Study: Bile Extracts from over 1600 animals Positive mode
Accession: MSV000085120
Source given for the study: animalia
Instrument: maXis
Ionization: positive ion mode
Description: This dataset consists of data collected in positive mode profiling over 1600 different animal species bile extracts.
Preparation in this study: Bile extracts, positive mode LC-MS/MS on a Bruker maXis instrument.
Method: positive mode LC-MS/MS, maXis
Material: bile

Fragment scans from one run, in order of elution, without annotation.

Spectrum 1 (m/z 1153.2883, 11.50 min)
Peak m/z  I(rel)
1153.288  100.0
1151.280  72.3
355.072  10.9
430.095  7.3
429.070  5.9
299.066  5.5
321.184  5.0
357.075  4.6
301.054  4.5
358.056  4.3
360.997  4.1
356.056  4.0
373.105  4.0
447.106  3.8
343.994  3.7
371.099  3.7
446.135  3.6

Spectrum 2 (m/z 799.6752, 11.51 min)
Peak m/z  I(rel)
799.675  100.0
146.983  93.8
619.459  81.2
743.468  48.1
433.290  34.9
620.472  28.3
184.066  27.7
597.475  25.0
797.642  16.7
617.456  16.3
744.452  14.5
146.954  14.1
434.290  13.1
545.460  12.3
387.244  11.2
543.435  10.7
619.335  10.5
119.092  9.5
205.121  9.3
521.447  9.3
131.089  9.2
489.248  8.4
571.477  8.3
476.316  8.2
515.366  8.2
164.988  7.8
341.188  7.8
741.446  7.7

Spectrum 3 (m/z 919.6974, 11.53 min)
Peak m/z  I(rel)
851.701  100.0
852.715  48.7
853.733  20.3
852.601  15.5
547.457  13.9
851.581  13.7
852.557  11.2
569.475  10.6
597.476  10.6
598.475  10.6
575.511  9.8
597.417  8.8
301.212  8.2
917.670  7.8
569.445  7.5
107.088  6.9
265.250  6.5
850.651  6.5
852.471  6.4
851.511  6.3
854.704  6.1
226.951  6.0
321.244  5.7
195.130  5.5
577.508  5.5

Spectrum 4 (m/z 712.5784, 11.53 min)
Peak m/z  I(rel)
644.593  100.0
645.598  39.6
646.587  11.9
184.074  9.8
645.483  7.4
146.987  5.4
237.200  5.0

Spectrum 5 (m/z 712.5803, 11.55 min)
Peak m/z  I(rel)
644.589  100.0
645.601  23.5
646.584  16.0
645.540  13.4
644.458  10.7
184.068  7.1
645.444  6.0
528.481  4.2

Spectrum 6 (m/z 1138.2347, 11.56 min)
Peak m/z  I(rel)
1138.244  100.0
415.042  5.2
377.235  4.9
285.002  4.7
360.157  4.5

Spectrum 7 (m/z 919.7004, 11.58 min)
Peak m/z  I(rel)
851.716  100.0
852.707  45.8
853.721  24.8
597.463  12.5
851.584  12.0
852.564  7.5
575.501  6.9
853.637  5.9
158.967  5.5
850.697  5.5
319.196  5.1
569.443  5.0
548.480  4.9
599.511  4.6
547.464  4.5
109.106  4.3
237.225  4.3
570.435  4.2
917.695  4.1
852.467  4.0
598.469  3.8
669.462  3.8
140.979  3.7
785.622  3.7

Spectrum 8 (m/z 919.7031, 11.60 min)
Peak m/z  I(rel)
851.710  100.0
852.717  70.8
853.720  30.3
575.497  17.1
597.479  16.4
851.563  13.3
569.441  13.0
852.532  12.5
547.469  11.3
598.486  10.6
850.665  9.9
548.480  9.0
917.725  8.7
571.476  7.5
570.477  7.5
852.611  7.5
237.231  7.2
576.474  6.5
146.983  6.2
849.674  5.9
854.721  5.7
173.117  5.6
849.735  5.6
444.071  5.3
137.129  5.0
852.048  5.0

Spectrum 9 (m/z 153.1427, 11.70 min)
Peak m/z  I(rel)
153.142  100.0
111.095  8.0
125.112  6.5
123.062  4.7

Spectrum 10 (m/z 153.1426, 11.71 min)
Peak m/z  I(rel)
153.141  100.0
96.084  13.8
111.097  12.3
125.115  3.6

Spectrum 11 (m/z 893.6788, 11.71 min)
Peak m/z  I(rel)
825.693  100.0
826.701  63.8
549.495  17.9
827.711  14.6
643.475  12.7
825.572  11.9
827.537  11.7
826.528  11.3
826.506  9.8
827.660  8.7
767.498  7.9
826.594  7.9
146.985  7.8
550.489  7.7
571.467  7.2
890.712  7.0
543.432  6.4
298.157  6.4
549.455  5.5
768.479  5.5
644.472  5.4
237.210  5.3
597.506  5.2
827.624  5.0
645.451  4.9
825.495  4.9
150.141  4.8
569.440  4.7

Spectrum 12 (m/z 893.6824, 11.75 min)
Peak m/z  I(rel)
825.691  100.0
826.705  54.1
825.604  21.8
826.543  14.3
643.476  12.3
827.702  12.0
547.467  8.4
571.482  7.9
549.491  7.0
597.486  7.0
825.540  6.4
146.986  6.2
614.474  6.1
570.452  6.0
827.565  5.6
571.451  5.4
826.496  5.4
544.441  5.1
572.486  5.1
615.494  5.1
543.438  5.0
599.492  4.9
265.267  4.8
611.253  4.4
321.252  4.3
569.447  4.3
644.467  4.2
550.465  4.1

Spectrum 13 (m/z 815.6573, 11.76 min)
Peak m/z  I(rel)
815.657  100.0
447.310  47.9
369.239  37.1
415.279  10.5
447.236  10.4
448.315  9.6
370.225  7.0
146.981  6.6
184.077  6.3
401.217  5.6
752.526  4.8
416.289  4.5
449.316  4.1
401.283  4.0
811.661  3.8
402.264  3.4
631.480  3.4
437.253  2.8
145.116  2.8
567.429  2.8
756.458  2.7
282.079  2.5
371.254  2.5
429.312  2.5
813.258  2.4
745.680  2.3
691.414  2.2
369.151  2.2

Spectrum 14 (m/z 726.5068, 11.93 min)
Peak m/z  I(rel)
146.985  100.0
184.077  92.0
543.435  48.8
667.431  29.9
521.457  27.6
726.512  20.1
685.424  17.6
544.448  13.2
522.465  13.1
668.447  9.0
686.444  8.4
523.452  7.9
413.201  7.0
667.312  6.3
125.011  5.7
127.157  5.6
95.094  5.5
147.990  4.9
545.459  4.6
668.295  4.3
687.396  4.3
185.084  4.2
543.347  4.2
667.255  4.0
542.422  3.9
164.997  3.8
237.221  3.8
109.108  3.5

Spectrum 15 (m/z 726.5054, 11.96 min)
Peak m/z  I(rel)
146.986  100.0
184.074  85.4
543.436  52.6
521.453  41.4
685.444  19.7
667.407  19.4
726.504  16.4
668.439  14.2
544.444  12.0
522.461  10.5
658.607  9.5
188.009  8.5
237.219  7.4
413.203  7.0
211.206  6.7
545.419  5.0
686.420  4.9
450.271  4.8
185.080  4.6
439.239  4.4
543.342  4.2
523.453  4.0
659.603  3.8
165.001  3.7
239.221  3.6
216.041  3.4
163.013  3.3
97.106  3.3

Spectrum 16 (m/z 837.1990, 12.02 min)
Peak m/z  I(rel)
837.192  100.0
355.071  14.6
239.097  14.1
299.061  12.4
167.061  8.3
356.068  8.3
240.100  7.8
357.071  6.1
300.051  5.8
225.043  5.7
301.060  4.8
357.046  4.0
359.074  4.0
285.013  4.0
416.025  3.5
360.024  3.3
169.056  3.3
167.042  3.2
752.538  3.1
146.986  2.9
417.039  2.9
361.020  2.9
431.090  2.9
657.462  2.8
303.061  2.8
302.059  2.6
242.095  2.6
303.005  2.6

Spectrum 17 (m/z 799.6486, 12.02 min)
Peak m/z  I(rel)
619.469  100.0
146.986  83.4
620.471  30.0
799.656  29.6
743.436  23.5
744.470  16.1
617.462  13.2
597.460  12.9
619.333  12.9
597.491  11.9
184.079  10.8
433.284  10.2
598.501  8.0
617.396  7.0
195.095  6.8
618.433  6.6
311.243  6.2
341.211  6.2
620.392  6.0
187.151  4.9
413.199  4.6
729.491  4.6
489.219  4.5
744.407  4.3
490.229  4.2
737.473  4.1
387.256  4.1
178.169  4.0

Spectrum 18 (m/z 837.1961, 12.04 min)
Peak m/z  I(rel)
837.199  100.0
355.067  8.4
299.062  7.4
239.089  5.8
300.059  5.4
356.065  5.3
357.066  5.3
240.095  4.8
301.060  4.6
184.077  4.5
146.984  3.6
225.044  3.4
167.060  2.8
358.075  2.5
241.078  2.3
300.028  2.2
360.030  2.0
361.025  1.8
242.102  1.8
835.475  1.7
429.094  1.6
168.045  1.6
359.029  1.6
415.025  1.6
416.038  1.5
355.026  1.5
491.056  1.4
369.351  1.4

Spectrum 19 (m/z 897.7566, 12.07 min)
Peak m/z  I(rel)
897.746  100.0
615.495  22.1
825.687  16.5
146.981  16.1
767.464  14.8
826.691  14.1
643.458  12.2
321.232  10.7
826.523  8.4
622.503  8.3
828.522  7.9
827.725  7.8
319.230  7.8
641.527  7.4
667.404  7.1
615.418  6.8
768.481  6.6
895.727  6.6
643.420  6.5
827.513  6.4
616.510  6.4
226.951  6.2
335.211  5.7
196.177  5.6
137.102  5.0
764.513  5.0
643.531  4.8
317.205  4.6

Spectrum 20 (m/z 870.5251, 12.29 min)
Peak m/z  I(rel)
802.536  100.0
619.469  83.6
743.463  63.8
146.986  57.2
803.541  54.9
620.472  35.2
744.464  34.8
597.487  14.6
804.541  13.5
621.473  10.2
164.996  9.4
184.077  8.5
598.493  7.4
745.467  6.5
226.953  6.5
619.349  5.1
800.508  4.6
752.511  4.2
744.333  3.8
487.221  3.7
726.521  3.5
805.527  3.5
598.443  3.1

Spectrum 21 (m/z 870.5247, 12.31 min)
Peak m/z  I(rel)
802.535  100.0
619.468  96.9
743.459  61.9
146.985  57.6
803.537  51.7
620.473  40.5
744.464  31.6
804.542  20.2
597.485  12.7
184.078  11.3
745.463  10.6
802.406  9.7
598.491  9.1
621.489  8.7
313.272  6.3
325.005  4.8
617.453  4.6
164.996  3.9
753.531  3.9
226.954  3.8
804.472  3.8
619.312  3.5
805.539  3.5
741.458  3.4
726.522  3.4
147.987  3.3
569.454  3.2
488.233  3.2

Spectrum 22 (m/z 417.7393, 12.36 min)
Peak m/z  I(rel)
184.076  100.0
163.018  82.3
357.152  77.8
125.005  39.0
181.029  27.3
189.007  26.9
355.135  23.0
201.013  22.9
359.167  22.1
227.046  21.5
358.152  21.3
187.008  18.9
191.007  17.2
185.019  16.9
203.025  16.0
327.158  14.3
239.052  13.9
165.010  12.7
217.023  12.5
140.988  11.7
178.983  11.5
205.017  11.5
213.027  10.9
367.175  10.6
185.078  10.2
225.035  10.0
169.023  9.9
207.021  9.9

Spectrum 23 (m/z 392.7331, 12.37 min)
Peak m/z  I(rel)
327.160  100.0
163.017  46.5
184.076  38.0
307.136  33.3
325.145  33.2
335.167  19.5
125.004  18.2
309.141  18.2
328.165  16.8
326.167  15.5
256.008  15.1
189.008  12.4
181.031  12.1
255.069  11.8
176.992  11.5
326.145  10.4
191.003  10.2
185.011  8.7
240.102  8.6
257.087  8.4
317.178  7.8
305.121  7.8
391.225  7.6
351.164  7.6
174.988  7.1
274.009  6.9
306.124  6.8
323.110  6.6

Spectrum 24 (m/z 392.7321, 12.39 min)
Peak m/z  I(rel)
327.160  100.0
307.136  38.1
163.021  26.5
325.150  25.8
328.165  23.3
335.171  21.5
184.076  19.6
309.150  18.8
181.028  15.0
125.006  14.4
333.150  10.8
256.005  10.0
240.095  9.9
189.012  8.9
305.120  8.6
308.141  7.5
323.148  6.7
326.148  6.3
391.229  5.8
255.071  5.3
311.186  5.2
317.188  5.0
95.094  4.9
348.159  4.8
310.151  4.6
329.196  4.4
162.973  4.4
336.170  4.3

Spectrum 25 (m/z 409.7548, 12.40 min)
Peak m/z  I(rel)
341.179  100.0
343.189  17.4
342.181  16.2
163.018  16.0
359.188  9.3
184.075  7.3
331.213  7.1
181.027  5.4
344.194  5.0
125.006  4.5
361.204  4.5
327.158  3.5

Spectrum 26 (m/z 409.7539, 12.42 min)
Peak m/z  I(rel)
341.178  100.0
342.180  24.7
359.186  17.2
163.019  16.8
343.193  14.5
361.208  9.1
184.076  8.4
333.154  7.1
369.210  5.9
344.195  5.9
331.212  5.9
125.003  5.5
327.162  5.5
382.200  4.5
337.195  3.8
181.028  3.4
258.044  3.4
311.160  3.1
216.978  3.1

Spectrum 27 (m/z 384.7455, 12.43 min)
Peak m/z  I(rel)
329.202  100.0
311.187  84.4
337.202  33.6
163.019  33.1
309.171  23.8
293.179  21.9
184.076  21.2
125.003  13.8
312.183  13.1
330.199  12.5
338.208  12.4
355.222  10.6
311.122  10.1
181.030  9.0
319.192  7.4
330.163  7.3
313.198  7.0
216.979  6.5
329.120  6.2
335.208  6.0
162.957  5.7
331.204  5.7
291.168  5.2
303.183  5.2
352.231  5.2
341.187  5.1
327.169  5.1
307.139  4.8

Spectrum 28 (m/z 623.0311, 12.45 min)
Peak m/z  I(rel)
540.006  100.0
623.032  84.9
477.988  40.3
558.015  32.0
393.966  21.9
475.990  19.2
455.989  17.4
541.008  15.3
415.972  11.9
413.976  11.3
331.953  11.3
351.959  8.3
457.984  6.1
478.986  5.7
373.966  5.3
395.967  5.3
291.938  4.9
290.926  4.8
559.018  4.8
289.944  4.4
477.001  4.3
333.946  4.3
353.956  4.1
204.977  3.9
287.947  3.8
416.961  3.8
329.963  3.7
274.931  3.6

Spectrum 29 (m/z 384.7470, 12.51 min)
Peak m/z  I(rel)
311.186  100.0
329.196  87.6
163.022  62.2
337.207  44.7
293.182  32.0
309.174  30.2
125.003  24.4
338.206  19.9
331.218  18.4
330.194  16.4
184.081  11.9
327.178  11.6
310.167  11.3
256.007  11.1
315.174  10.9
312.199  9.9
216.986  9.9
319.206  9.9
184.066  8.6
285.182  8.5
360.238  8.5
333.189  8.3
135.122  8.1
162.929  7.7
334.203  7.1
121.110  6.9
210.981  6.7
335.210  6.4

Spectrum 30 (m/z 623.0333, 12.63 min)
Peak m/z  I(rel)
540.006  100.0
623.034  91.7
477.989  47.2
558.015  39.8
393.971  24.0
475.994  22.4
455.988  21.0
331.952  13.4
413.975  13.3
415.975  13.0
541.011  11.0
351.962  9.5
289.944  9.0
457.984  8.0
478.985  6.8
373.965  5.6
291.940  5.5
353.955  5.5
287.949  5.5
329.961  4.5
269.937  4.4
352.946  4.1
204.978  4.0
290.926  4.0
395.966  3.9
416.962  3.9
333.952  3.7
309.952  3.5

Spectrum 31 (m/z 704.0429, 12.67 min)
Peak m/z  I(rel)
184.077  100.0
644.011  93.0
645.020  13.5
184.034  5.0
185.076  4.4
622.012  3.7

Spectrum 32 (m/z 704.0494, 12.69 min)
Peak m/z  I(rel)
644.013  100.0
184.076  92.3
645.016  16.9
185.083  3.8
645.967  3.7
643.798  3.4
552.748  3.2

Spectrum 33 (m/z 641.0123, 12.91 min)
Peak m/z  I(rel)
602.024  100.0
359.143  37.3
544.846  27.5
582.008  26.1
349.049  25.4
488.916  23.4

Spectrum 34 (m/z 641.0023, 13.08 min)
Peak m/z  I(rel)
602.020  100.0
641.007  29.7
375.951  27.3
603.013  19.7
549.036  17.4
622.018  17.0
176.952  16.7

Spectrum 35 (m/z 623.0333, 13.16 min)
Peak m/z  I(rel)
623.032  100.0
540.006  96.7
477.989  43.5
558.016  31.1
475.993  22.2
393.970  20.4
455.988  19.7
413.978  14.2
415.971  14.0
331.955  11.8
541.009  11.1
351.959  7.5
353.957  6.4
289.945  6.0
457.982  5.7
395.964  4.8
287.948  4.6
269.940  4.5
478.980  4.2
352.944  4.1
373.965  3.9
311.951  3.9
559.016  3.6
349.962  3.5
292.924  3.5
391.973  3.5
329.962  3.5
290.931  3.4

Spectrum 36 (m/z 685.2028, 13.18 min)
Peak m/z  I(rel)
622.032  100.0
359.031  37.0
239.092  30.2
299.058  19.3
429.081  19.2
360.033  17.4
623.023  17.0
355.061  16.0
167.061  15.3
240.092  12.6
343.012  10.2
621.905  10.2
285.012  9.6
341.005  9.3
418.994  8.9
168.065  8.3
225.042  8.3
430.090  7.4
431.093  6.9
355.018  6.7
286.018  6.0
361.043  5.9
374.022  5.8
557.997  5.7
281.973  5.6
361.000  5.6
430.981  5.5
300.057  5.4

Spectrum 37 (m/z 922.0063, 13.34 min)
Peak m/z  I(rel)
922.015  100.0
301.136  11.0
622.022  6.3
643.951  5.2
644.991  5.0

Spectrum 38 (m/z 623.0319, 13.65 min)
Peak m/z  I(rel)
623.033  100.0
540.007  96.0
477.989  36.7
558.015  33.4
393.970  19.8
475.993  17.7
455.986  17.3
413.976  13.5
541.009  12.3
415.974  11.9
331.953  9.7
351.958  7.4
289.944  6.5
457.982  5.7
333.950  4.7
478.973  4.5
373.964  4.4
287.950  4.4
269.935  4.1
353.955  4.0
291.940  3.6
559.017  3.4
290.929  3.4

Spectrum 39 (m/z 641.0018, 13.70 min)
Peak m/z  I(rel)
602.021  100.0
601.960  19.5
123.019  12.8
